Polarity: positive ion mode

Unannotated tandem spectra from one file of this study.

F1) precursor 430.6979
peak | m/z | Intensity
1 | 80.9486 | 46
2 | 82.9457 | 10
3 | 90.0556 | 4
4 | 96.9226 | 9
5 | 98.9199 | 3
6 | 148.0611 | 7
7 | 203.0536 | 18
8 | 365.1089 | 100
9 | 366.1122 | 10
10 | 381.0834 | 2
11 | 383.1183 | 5

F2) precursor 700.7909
peak | m/z | Intensity
1 | 58.9613 | 3
2 | 84.9603 | 88
3 | 90.9772 | 100
4 | 97.9697 | 12
5 | 99.9874 | 10
6 | 117.9608 | 3
7 | 220.9358 | 3
8 | 288.9247 | 8

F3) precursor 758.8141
peak | m/z | Intensity
1 | 64.9785 | 2
2 | 90.9772 | 100
3 | 102.1284 | 8
4 | 107.9675 | 2
5 | 158.9653 | 27
6 | 184.0744 | 22
7 | 220.9358 | 3
8 | 226.9534 | 7
9 | 288.9247 | 8
10 | 371.1644 | 2

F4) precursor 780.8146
peak | m/z | Intensity
1 | 64.9785 | 2
2 | 90.9772 | 100
3 | 102.1284 | 8
4 | 107.9675 | 2
5 | 158.9653 | 27
6 | 184.0744 | 22
7 | 220.9358 | 3
8 | 226.9534 | 7
9 | 288.9247 | 8
10 | 371.1644 | 2

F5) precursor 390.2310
peak | m/z | Intensity
1 | 64.9785 | 2
2 | 90.9772 | 100
3 | 102.1284 | 8
4 | 107.9675 | 2
5 | 158.9653 | 27
6 | 184.0744 | 22
7 | 220.9358 | 3
8 | 226.9534 | 7
9 | 288.9247 | 8

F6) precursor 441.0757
peak | m/z | Intensity
1 | 85.0291 | 10
2 | 90.0556 | 4
3 | 120.0664 | 2
4 | 145.0502 | 5
5 | 148.0611 | 7
6 | 163.0612 | 18
7 | 203.0536 | 18
8 | 325.1154 | 7
9 | 365.1089 | 100
10 | 366.1122 | 10
11 | 381.0834 | 2
12 | 383.1183 | 5

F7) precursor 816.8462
peak | m/z | Intensity
1 | 64.9785 | 2
2 | 84.9603 | 88
3 | 90.9772 | 100
4 | 97.9697 | 12
5 | 100.9335 | 2
6 | 102.1284 | 8
7 | 107.9675 | 2
8 | 158.9653 | 27
9 | 184.0744 | 22
10 | 220.9358 | 3
11 | 226.9534 | 7
12 | 288.9247 | 8
13 | 371.1644 | 2
14 | 782.5699 | 3

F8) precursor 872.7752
peak | m/z | Intensity
1 | 64.9785 | 2
2 | 90.9772 | 100
3 | 98.9626 | 4
4 | 100.9335 | 2
5 | 102.1284 | 8
6 | 107.9675 | 2
7 | 158.9653 | 27
8 | 184.0744 | 22
9 | 220.9358 | 3
10 | 226.9534 | 7
11 | 288.9247 | 8
12 | 371.1644 | 2
13 | 782.5699 | 3

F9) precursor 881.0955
peak | m/z | Intensity
1 | 85.0291 | 12
2 | 90.0557 | 3
3 | 127.0396 | 3
4 | 145.0502 | 7
5 | 148.0611 | 6
6 | 163.0613 | 18
7 | 203.0538 | 15
8 | 325.1154 | 8
9 | 365.1089 | 100
10 | 366.1122 | 9
11 | 383.1175 | 4
12 | 423.0677 | 2
13 | 527.1649 | 71
14 | 689.2194 | 20
15 | 851.2764 | 5

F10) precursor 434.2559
peak | m/z | Intensity
1 | 64.9785 | 2
2 | 84.9603 | 88
3 | 90.9772 | 100
4 | 102.1284 | 8
5 | 107.9675 | 2
6 | 158.9653 | 27
7 | 184.0744 | 22
8 | 220.9358 | 3
9 | 226.9534 | 7
10 | 288.9247 | 8
11 | 371.1644 | 2

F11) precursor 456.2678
peak | m/z | Intensity
1 | 58.9613 | 3
2 | 64.9785 | 2
3 | 84.9603 | 88
4 | 90.9772 | 100
5 | 97.9697 | 12
6 | 99.9874 | 7
7 | 100.9573 | 3
8 | 117.9608 | 3
9 | 158.9653 | 27
10 | 220.9358 | 3
11 | 288.9247 | 8

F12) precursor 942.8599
peak | m/z | Intensity
1 | 64.9785 | 2
2 | 90.9772 | 100
3 | 102.1284 | 8
4 | 107.9675 | 2
5 | 158.9653 | 27
6 | 184.0744 | 22
7 | 220.9358 | 3
8 | 226.9534 | 7
9 | 288.9247 | 8
10 | 371.1644 | 2
11 | 782.5699 | 3
12 | 877.7296 | 3
13 | 903.7437 | 7
